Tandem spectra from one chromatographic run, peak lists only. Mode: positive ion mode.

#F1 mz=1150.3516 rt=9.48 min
m/z  height
184.0718  999
782.5680  800
783.5703  383
760.5838  333
723.4954  205
761.5888  150
146.9808  145
599.4982  128
784.5776  91
724.5009  86
756.5527  75
753.5928  71
185.0744  67
577.5219  51
762.5895  50
600.5018  48
766.5703  37
754.5926  35
725.4924  27
774.5995  24
780.5655  23
573.4811  23
86.0996  21
694.5062  20
785.5841  20

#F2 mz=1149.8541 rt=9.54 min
m/z  height
184.0716  999
782.5687  817
783.5680  410
760.5842  401
723.4944  196
761.5895  187
146.9816  125
599.5023  123
724.4949  97
753.5876  89
784.5729  88
756.5513  87
185.0757  62
577.5153  54
600.5065  44
762.5917  41
694.5173  39
754.5888  37
757.5568  37
766.5669  36
725.4932  33
697.4805  29
578.5281  28
695.5177  22
780.5471  21

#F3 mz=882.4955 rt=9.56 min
m/z  height
305.9772  999
283.0172  760
882.4909  373
627.5374  248
184.0711  165
306.9796  131
603.5254  103
341.3034  99
782.5759  92
307.9787  83
577.5101  67
625.5221  65
146.9820  55
109.1034  54
783.5762  51
604.5357  50
723.5051  45
761.5988  41
797.4973  40
104.1075  39

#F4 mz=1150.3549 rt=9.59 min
m/z  height
184.0713  999
782.5677  766
760.5861  366
783.5714  365
723.4927  209
146.9810  178
761.5897  171
784.5754  107
724.4958  96
756.5523  88
599.4999  82
753.5914  54
762.5916  49
185.0747  47
600.5068  47
577.5154  41
694.5189  37
86.1004  30
757.5618  29
754.5999  29
725.4968  25
767.5752  23
697.4767  21

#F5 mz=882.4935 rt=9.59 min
m/z  height
305.9774  999
283.0175  676
882.4896  434
184.0725  251
306.9778  247
603.5324  192
627.5345  163
782.5706  112
341.3048  98
303.9786  74
816.5878  71
577.5254  59
307.9835  57
783.5622  51
625.5140  50
880.4962  49
265.0086  46
604.5248  41
185.0782  38
723.4941  34
880.6124  33

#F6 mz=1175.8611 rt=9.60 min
m/z  height
782.5677  999
184.0713  577
783.5669  498
808.5868  245
723.4935  186
146.9801  148
760.5825  143
599.5025  134
724.4960  121
809.5868  112
761.5887  103
784.5696  86
832.5896  77
816.5853  74
749.5159  65
577.5214  65
185.0764  62
756.5496  58
810.5930  57
86.1002  54
762.5876  48
806.5738  48
817.5829  47
625.5128  42
753.5833  38
833.5839  37
600.5107  36
757.5098  35
773.5105  35
198.0901  34
725.5011  33
835.6843  32
750.5179  30
694.5133  28
626.5187  26
504.3414  25

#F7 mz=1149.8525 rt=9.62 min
m/z  height
184.0714  999
782.5677  794
760.5854  403
783.5709  350
723.4944  204
761.5892  155
599.4976  134
146.9805  121
784.5753  86
756.5529  73
724.5007  65
185.0738  62
753.5888  61
600.5032  59
577.5192  44
762.5953  34
198.0866  29
757.5535  27
694.5142  24
725.5018  23
754.5991  22
766.5699  22

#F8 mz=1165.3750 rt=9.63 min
m/z  height
782.5671  999
783.5720  485
184.0715  418
723.4950  301
146.9811  238
599.5017  165
784.5733  154
724.4966  129
760.5886  90
577.5168  69
600.5048  67
86.0996  42
808.5851  41
185.0739  40
761.5874  35
809.5867  33
725.5000  29
785.5781  28
786.5979  22

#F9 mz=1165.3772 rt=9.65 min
m/z  height
782.5670  999
783.5707  538
184.0712  368
723.4950  267
146.9811  149
784.5767  144
599.4994  137
724.4981  117
760.5864  87
600.5056  78
577.5195  67
808.5824  38
86.0991  37
725.5007  32
578.5187  31
761.5917  28
809.5919  28
785.5814  28

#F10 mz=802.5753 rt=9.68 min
m/z  height
184.0718  999
146.9815  627
625.5142  442
749.5134  220
603.5364  200
802.5785  182
623.5037  180
747.4901  138
86.0992  130
759.5224  108
599.5013  88
800.5347  75
621.4880  72
504.3447  70
164.0083  64
740.4695  63
307.2973  61
601.5273  55
624.5067  54
760.5476  54
125.0008  51
265.2510  44
748.4974  44
162.9555  42
746.5327  40
467.2520  40
491.2551  40
95.0870  39
782.5755  39
745.4896  39
185.0770  37
389.2973  36
639.5732  34
602.5173  33
577.5207  32
478.3246  31

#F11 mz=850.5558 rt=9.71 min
m/z  height
782.5673  999
783.5720  413
723.4910  384
146.9806  303
599.5012  285
724.4974  161
784.5735  132
184.0722  99
577.5186  96
578.5263  79
86.1006  52
725.5092  51
600.5182  46
478.3233  35
787.5571  34
780.5431  33
504.3327  31
601.5099  28
785.5910  26
848.6566  21
847.6312  20

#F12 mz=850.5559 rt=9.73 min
m/z  height
782.5685  999
783.5710  536
723.4925  427
146.9812  412
599.5027  230
724.4947  218
184.0715  166
784.5725  141
577.5175  111
600.5087  101
578.5200  71
725.4954  54
787.5489  39
785.5698  35
850.5545  29
239.2325  25
164.9929  24
504.3417  24
86.0995  22
781.5700  22
467.2360  21
505.3472  21

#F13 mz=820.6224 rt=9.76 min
m/z  height
184.0721  999
758.5185  234
817.5899  190
146.9809  150
185.0752  72
820.6176  71
759.5192  59
818.6068  59
633.5778  55
757.5147  54
634.5324  49
816.5925  37
634.5890  30
635.5368  27
86.1000  23
124.9997  23
633.5192  20

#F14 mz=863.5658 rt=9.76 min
m/z  height
603.5347  999
604.5381  452
184.0711  373
207.9942  249
146.9813  176
782.5673  137
283.9947  134
605.5477  104
478.3254  78
263.2374  63
305.9837  56
267.2704  51
93.0722  47
97.1040  46
677.5349  45
577.5205  42
505.3370  41
679.5649  41
676.5352  41
337.2697  40
287.9899  39
552.2615  39
578.5274  39
281.9784  38
123.1179  35
554.2533  35
85.1065  34
749.5132  34
808.5950  34
185.0760  33
341.3021  33
859.6053  33

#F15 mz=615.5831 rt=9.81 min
m/z  height
615.5800  999
613.3407  65
613.4738  49

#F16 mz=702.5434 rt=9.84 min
m/z  height
339.2871  999
184.0716  659
340.2901  272
563.5338  135
279.2686  115
561.5273  97
135.1166  81
603.5381  70
265.2514  67
364.2607  62
365.2662  62
109.0999  57
83.0899  56
85.1047  55
564.5450  50
137.1311  45
699.3506  45

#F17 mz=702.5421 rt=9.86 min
m/z  height
339.2856  999
184.0713  689
340.2909  163
563.5391  154
279.2662  120
364.2582  120
266.2825  89
603.5346  88
601.5234  70
185.0775  65
561.5233  56
135.1140  54
575.5034  47
86.0999  47
97.1025  43

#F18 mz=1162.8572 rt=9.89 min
m/z  height
782.5673  999
184.0717  561
783.5722  426
723.4964  295
599.5029  175
146.9812  151
784.5756  133
760.5867  115
724.4997  90
808.5869  87
761.5861  72
600.5070  65
185.0749  62
577.5170  53
786.5982  49
86.1000  40
809.5894  34
785.5736  28
625.5276  26
725.4973  26
787.5997  24
578.5197  21

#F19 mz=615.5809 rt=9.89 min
m/z  height
615.5790  999
540.0049  66
612.5806  35
123.0410  28
311.2910  27
613.4508  26

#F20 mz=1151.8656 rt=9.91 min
m/z  height
184.0718  999
782.5678  619
760.5850  361
783.5723  315
723.4943  158
761.5880  142
599.5012  103
146.9813  103
724.4965  83
784.5709  83
185.0757  58
756.5566  51
600.5005  44
762.5922  43
753.5939  29
578.5183  28
808.5927  28
785.5750  24
754.5920  22
757.5438  21
809.5836  20

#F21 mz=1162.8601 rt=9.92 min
m/z  height
782.5688  999
184.0717  566
783.5718  437
723.4944  284
599.5013  180
146.9810  154
760.5827  139
784.5703  134
808.5817  97
724.4978  97
761.5906  70
809.5878  61
577.5211  53
600.5048  45
786.6007  41
86.0987  37
185.0733  36
749.5117  35
725.5025  34
787.5992  33
785.5760  32
780.5544  24
578.5239  22
625.5125  21

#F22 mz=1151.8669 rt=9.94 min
m/z  height
184.0718  999
782.5680  611
760.5875  333
783.5732  261
723.4952  164
761.5861  136
146.9812  104
599.5042  90
784.5748  87
724.4970  79
185.0747  47
762.5937  46
756.5493  42
600.4991  41
577.5193  40
725.5039  31
808.5801  28
125.0010  24
86.0999  23
198.0857  23
753.5857  22
757.5590  21
754.5855  20

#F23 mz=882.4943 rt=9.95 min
m/z  height
305.9779  999
882.4934  329
283.0164  267
306.9791  202
603.5347  88
627.5336  84
184.0714  61
341.3062  42
303.9837  41
625.5245  38
104.1100  38
628.5340  35
782.5630  34
307.9767  29
146.9803  25
880.4918  21

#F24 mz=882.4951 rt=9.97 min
m/z  height
305.9777  999
283.0150  287
882.4930  278
306.9796  180
627.5353  164
184.0717  91
880.4987  72
603.5303  60
625.5186  47
341.3018  46
303.9844  44
104.1090  43
782.5682  41
628.5346  36
307.9792  33
577.5092  31
783.5776  29
284.0140  28
604.5267  24
146.9767  23
626.2682  21

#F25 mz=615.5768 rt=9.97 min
m/z  height
615.5802  999
614.5990  52
615.4587  29

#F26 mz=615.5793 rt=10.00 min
m/z  height
615.5801  999
540.0009  22

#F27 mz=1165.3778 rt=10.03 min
m/z  height
782.5685  999
184.0718  720
783.5692  465
723.4951  298
146.9807  187
760.5864  171
784.5760  136
599.5008  131
724.4991  106
786.5994  84
808.5897  77
600.5052  68
761.5842  64
577.5208  55
185.0745  44
809.5886  44
749.5054  44
785.5768  42
725.4915  30
198.0877  28
787.6029  25
625.5101  23
774.6008  22
756.5629  21

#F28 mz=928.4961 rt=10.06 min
m/z  height
184.0715  999
760.5872  305
782.5676  215
761.5907  108
305.9799  99
783.5668  81
723.4843  78
882.4899  70
146.9808  56
185.0750  53
599.4996  53
286.9883  51
724.5023  39
762.5994  37
784.5768  33
324.9943  30
883.4910  30
884.4899  30
577.5195  28
306.9791  26
186.0734  22
601.5131  21

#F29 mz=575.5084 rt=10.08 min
m/z  height
573.4956  999
575.5076  530
573.4089  36
184.0700  32
573.2893  25
572.5172  24
181.0817  21

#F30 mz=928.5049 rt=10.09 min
m/z  height
184.0718  999
760.5878  243
782.5660  237
761.5869  145
286.9874  140
723.4910  77
305.9774  59
599.4952  56
185.0731  56
783.5780  52
146.9795  51
725.5024  49
883.4921  44
762.5884  41
784.5719  38
86.0989  37
724.4789  34
808.5793  27
882.4944  22
325.0008  21
785.5636  21
627.5383  21

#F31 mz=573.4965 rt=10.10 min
m/z  height
573.4957  999
184.0715  49
571.4638  42
571.5214  41
570.5231  36
193.0843  26
571.3920  26

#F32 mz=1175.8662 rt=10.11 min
m/z  height
782.5681  999
184.0722  646
783.5712  480
808.5842  390
723.4952  304
146.9813  289
809.5909  232
724.4954  153
599.5019  142
760.5846  128
749.5114  117
784.5701  95
810.6005  79
577.5185  69
761.5907  67
786.6000  66
625.5169  63
86.0999  62
600.4961  59
787.6093  56
811.5928  55
816.5944  51
750.5161  47
757.5150  43
835.6721  40
626.5306  37
785.5798  37
762.6021  36
198.0852  35
817.5849  35
776.6066  32
806.5743  27
186.0742  26
601.5037  26
215.9542  24
603.5377  24

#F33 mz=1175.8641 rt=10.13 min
m/z  height
782.5681  999
184.0710  751
783.5698  421
808.5808  403
146.9818  283
723.4940  277
809.5900  208
724.4973  157
749.5150  139
784.5791  124
760.5875  121
810.5882  108
599.5035  104
577.5229  89
625.5143  84
786.5969  82
600.5038  67
603.5427  67
761.5884  51
787.6129  51
816.6061  49
750.5142  48
832.5787  42
198.0876  38
626.5254  38
808.5178  36
467.2519  35
504.3398  34
762.5956  34
86.1014  31
788.6102  29
756.5442  25
441.2392  24
811.6523  23
835.6760  22

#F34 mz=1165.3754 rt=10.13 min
m/z  height
782.5666  999
184.0715  775
783.5692  453
146.9811  216
723.4935  209
760.5831  175
599.4991  175
808.5839  136
784.5707  104
761.5845  101
724.4979  91
809.5912  90
786.5965  75
577.5198  61
600.5053  49
749.5092  49
86.0997  42
725.4959  41
787.6082  38
185.0745  29
762.5839  29
774.5995  24
810.5875  21

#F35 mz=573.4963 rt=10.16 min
m/z  height
573.4955  999
570.5269  22
184.0749  16
571.4680  9

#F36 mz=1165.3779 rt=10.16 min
m/z  height
782.5676  999
184.0718  912
783.5693  499
723.4940  215
760.5811  177
146.9809  173
808.5828  173
599.5030  167
724.4963  153
761.5894  131
784.5704  127
786.6060  88
809.5843  81
787.6108  60
577.5160  57
600.5009  54
185.0759  45
86.0994  42
774.6026  39
785.5807  39
725.4947  37
578.5241  35
749.5054  31
810.5916  27
756.5585  24
762.5984  24
625.5147  22
750.5121  22
792.5787  21
601.5064  20
198.0848  20

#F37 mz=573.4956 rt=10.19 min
m/z  height
573.4958  999
184.0741  30
571.5249  18
571.4744  17
570.5108  14
195.1021  14
313.1550  11

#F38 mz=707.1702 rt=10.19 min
m/z  height
707.1678  999
184.0728  87
223.0614  44
355.0670  44
356.0687  35
357.0664  34
339.2859  33
563.5345  31
359.0261  28
358.0735  25
123.0415  24
299.0577  24
431.0795  23
343.0193  22
221.1134  20
705.3529  20
342.0207  20
267.0010  19
373.1003  17
287.0085  16
224.0652  16
225.0435  16
300.0603  16
301.0558  16
340.2830  15
360.0320  15
705.4808  14
282.0467  14
372.0919  13
564.5298  13
167.0542  13

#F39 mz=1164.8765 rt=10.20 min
m/z  height
782.5689  999
184.0718  848
783.5695  422
723.4950  284
146.9804  258
760.5825  172
808.5837  165
599.4990  144
724.4969  118
784.5748  117
786.5966  100
600.5034  94
761.5943  81
809.5866  78
787.6022  60
577.5219  50
749.5115  49
762.5963  41
780.5579  30
625.5145  30
810.5992  29
725.4994  28
198.0864  28
756.5602  25
785.5814  25
185.0741  23
694.5290  22
578.5215  20

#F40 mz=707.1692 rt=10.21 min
m/z  height
707.1711  999
184.0731  602
340.2897  97
705.3899  94
125.0029  84
339.2926  84
563.5383  69
705.5018  66
237.1097  62
705.4591  58
107.0888  51
285.0059  51
704.6431  51
565.5522  49

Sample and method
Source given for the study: food metagenome
MS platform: maXis
Preparation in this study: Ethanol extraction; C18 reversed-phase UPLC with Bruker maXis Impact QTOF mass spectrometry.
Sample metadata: extract: ethanol; method: C18 RP-UPLC, Bruker maXis Impact QTOF; material: food
Dataset: ONR - Human Diet - QTOF
